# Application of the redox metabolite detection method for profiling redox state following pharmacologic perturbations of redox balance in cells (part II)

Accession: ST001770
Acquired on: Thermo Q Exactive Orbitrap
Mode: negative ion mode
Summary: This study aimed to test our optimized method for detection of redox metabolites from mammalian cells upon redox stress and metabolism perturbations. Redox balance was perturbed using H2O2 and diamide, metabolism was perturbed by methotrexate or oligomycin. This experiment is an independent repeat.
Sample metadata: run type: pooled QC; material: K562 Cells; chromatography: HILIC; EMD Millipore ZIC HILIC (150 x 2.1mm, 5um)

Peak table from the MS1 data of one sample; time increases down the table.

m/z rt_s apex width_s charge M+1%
514.285 126 2.4e5 10 1 28
795.563 126 2.0e5 39 - -
761.551 126 1.7e5 22 - -
134.895 126 1.7e5 13 - -
745.561 126 1.5e5 24 - -
261.946 126 1.3e5 7 - -
250.145 126 1.1e5 13 - -
758.576 126 1.1e5 37 - -
832.611 126 1.0e5 11 - -
238.109 126 1.0e5 11 - -
366.987 126 9.6e4 6 - -
277.018 126 9.2e4 5 - -
369.313 126 8.4e4 6 - -
263.628 126 8.2e4 6 - -
437.268 126 7.7e4 9 - -
698.518 126 7.4e4 6 - -
375.249 126 7.2e4 6 - -
431.148 126 6.9e4 4 - -
588.363 126 6.5e4 4 - -
259.948 126 6.5e4 9 - -
249.150 126 6.4e4 4 - -
313.120 126 6.2e4 9 - -
558.333 126 6.0e4 11 - -
524.299 126 5.8e4 6 - -
570.342 126 5.7e4 6 - -
255.984 127 4.3e5 8 - -
257.981 127 2.3e5 10 - -
197.996 128 5.6e5 6 - -
199.985 128 3.5e5 6 - -
122.991 128 3.0e5 11 - -
393.981 128 2.9e5 8 1 21
243.974 128 2.8e5 5 - -
181.087 128 2.4e5 11 - -
239.140 128 1.9e5 38 - -
321.001 128 1.8e5 7 - -
803.500 128 1.8e5 13 - -
143.071 128 1.4e5 9 - -
185.118 128 1.2e5 13 - -
225.008 128 1.1e5 6 - -
289.932 128 1.0e5 7 - -
738.498 128 8.9e4 13 - -
235.134 128 8.9e4 11 - -
335.017 128 7.3e4 15 - -
273.127 128 7.3e4 5 - -
221.155 128 6.9e4 5 - -
517.989 129 1.3e5 10 - -
391.140 129 5.7e4 6 - -
152.989 130 1.1e6 28 - -
195.030 130 7.3e5 9 - -
295.898 130 3.0e5 7 - -
170.028 130 2.6e5 11 - -
155.000 130 2.4e5 11 - -
189.003 130 2.0e5 9 - -
155.992 130 1.8e5 19 - -
159.103 130 1.4e5 13 - -
143.916 130 1.4e5 9 - -
228.161 130 1.2e5 5 - -
110.991 130 1.2e5 11 - -
238.067 130 1.1e5 6 - -
223.029 130 1.0e5 9 - -
752.550 130 1.0e5 17 - -
297.895 130 9.7e4 6 - -
173.118 130 9.5e4 11 - -
243.171 130 9.1e4 8 - -
281.060 130 9.0e4 11 - -
294.179 130 9.0e4 17 - -
243.114 130 8.5e4 7 - -
201.113 130 7.8e4 9 - -
750.548 130 7.0e4 13 - -
521.994 130 6.2e4 9 - -
268.065 131 3.8e5 7 1 13
561.971 131 8.7e4 11 - -
292.192 131 6.1e4 11 - -
171.103 132 7.6e5 19 - -
275.964 132 4.2e5 13 - -
291.921 132 4.2e5 4 - -
254.698 132 3.5e5 8 - -
185.987 132 3.5e5 13 - -
289.923 132 2.4e5 6 - -
349.087 132 1.5e5 7 - -
145.087 132 1.4e5 11 - -
231.124 132 1.3e5 5 - -
129.018 132 1.1e5 19 - -
318.986 132 1.1e5 9 - -
127.077 132 1.0e5 11 - -
253.145 132 9.2e4 13 - -
333.119 132 8.5e4 6 - -
165.056 132 8.4e4 9 - -
360.240 132 7.8e4 4 - -
182.010 132 7.8e4 9 - -
344.036 132 7.4e4 11 - -
248.973 132 7.3e4 6 - -
236.125 132 7.3e4 9 - -
375.890 132 7.2e4 9 - -
199.134 132 6.4e4 9 - -
514.673 132 6.0e4 9 - -
372.157 133 2.5e5 9 1 18
378.242 133 1.4e5 13 1 10
245.933 133 6.0e4 6 - -
350.119 134 9.9e5 4 1 15
245.130 134 6.8e5 5 1 18
174.056 134 3.5e5 15 - -
464.302 134 3.1e5 5 1 31
157.087 134 2.8e5 26 - -
499.954 134 2.1e5 16 1 24
154.087 134 2.1e5 15 - -
557.082 134 2.1e5 4 1 36
179.035 134 2.1e5 6 - -
117.929 134 1.8e5 67 - -
183.103 134 1.8e5 11 - -
408.124 134 1.5e5 5 - -
273.171 134 1.4e5 6 - -
238.128 134 1.4e5 18 - -
236.039 134 1.4e5 3 - -
429.629 134 1.4e5 8 2 52
548.147 134 1.3e5 4 - -
240.584 134 1.2e5 4 - -
776.551 134 1.1e5 11 - -
169.087 134 1.1e5 17 - -
260.114 134 9.7e4 4 - -
545.974 134 8.7e4 9 - -
247.931 134 8.7e4 6 - -
904.557 134 7.8e4 13 - -
237.134 134 7.7e4 5 - -
273.125 134 7.7e4 6 - -
501.666 134 7.5e4 5 2 69
150.002 134 7.3e4 9 - -
243.124 134 7.0e4 12 - -
407.130 134 6.6e4 9 - -
390.114 134 6.6e4 4 - -
784.590 134 6.3e4 11 - -
319.916 134 6.0e4 6 - -
301.158 134 5.7e4 6 - -
236.093 136 5.7e5 7 1 15
381.124 136 1.2e5 7 - -
182.046 136 1.0e6 13 1 8
452.096 136 4.8e5 9 1 20
236.002 136 3.9e5 12 1 10
207.012 136 3.2e5 11 - -
239.056 136 2.0e5 11 1 29
780.581 136 1.6e5 39 - -
184.098 136 1.4e5 6 - -
241.145 136 1.2e5 8 - -
309.102 136 9.6e4 6 - -
531.086 136 8.5e4 4 - -
277.029 136 6.3e4 11 - -
279.992 138 1.3e5 10 - -
261.134 138 6.0e4 17 - -
202.109 139 1.1e6 19 1 10
138.056 139 9.9e4 11 - -
843.565 139 7.2e4 13 - -
248.973 139 6.9e4 6 - -
78.011 139 6.3e4 26 - -
141.983 141 8.3e5 13 - -
129.061 141 3.2e5 13 - -
169.098 141 2.7e5 93 - -
143.980 141 2.7e5 13 - -
197.013 141 2.5e5 13 - -
129.062 141 1.5e5 15 - -
503.982 141 1.1e5 12 - -
156.983 141 9.1e4 11 - -
128.072 141 7.7e4 19 - -
129.072 141 5.9e4 13 - -
126.996 143 2.3e5 13 - -
138.015 143 1.7e5 13 - -
162.039 143 1.4e5 13 - -
423.965 143 1.3e5 9 - -
110.991 143 1.1e5 13 - -
163.062 143 1.1e5 73 - -
209.990 143 1.0e5 15 - -
161.009 143 7.5e4 15 - -
239.968 143 6.2e4 11 - -
313.165 143 5.9e4 11 - -
203.002 145 1.5e5 11 - -
135.056 145 1.4e5 17 - -
148.988 145 1.1e5 6 - -
94.993 145 9.0e4 63 - -
806.560 145 8.7e4 26 - -
832.611 145 8.2e4 17 - -
153.992 145 6.9e4 26 - -
514.674 145 6.1e4 4 - -
90.971 145 6.0e4 26 - -
213.006 145 5.8e4 9 - -
207.139 145 5.7e4 11 - -
178.984 147 2.1e5 13 - -
116.960 147 1.1e5 43 - -
168.031 147 6.5e4 15 - -
155.000 147 6.4e4 17 - -
845.581 147 6.1e4 13 - -
172.992 149 7.9e5 9 - -
125.024 149 7.6e4 15 - -
395.969 149 5.8e4 11 - -
151.040 152 5.9e5 13 - -
195.066 152 3.7e5 11 - -
149.001 152 3.2e5 11 - -
136.017 152 1.4e5 11 - -
171.066 152 9.3e4 32 - -
514.159 152 9.1e4 33 - -
213.186 152 6.1e4 22 - -
171.012 154 3.2e5 13 - -
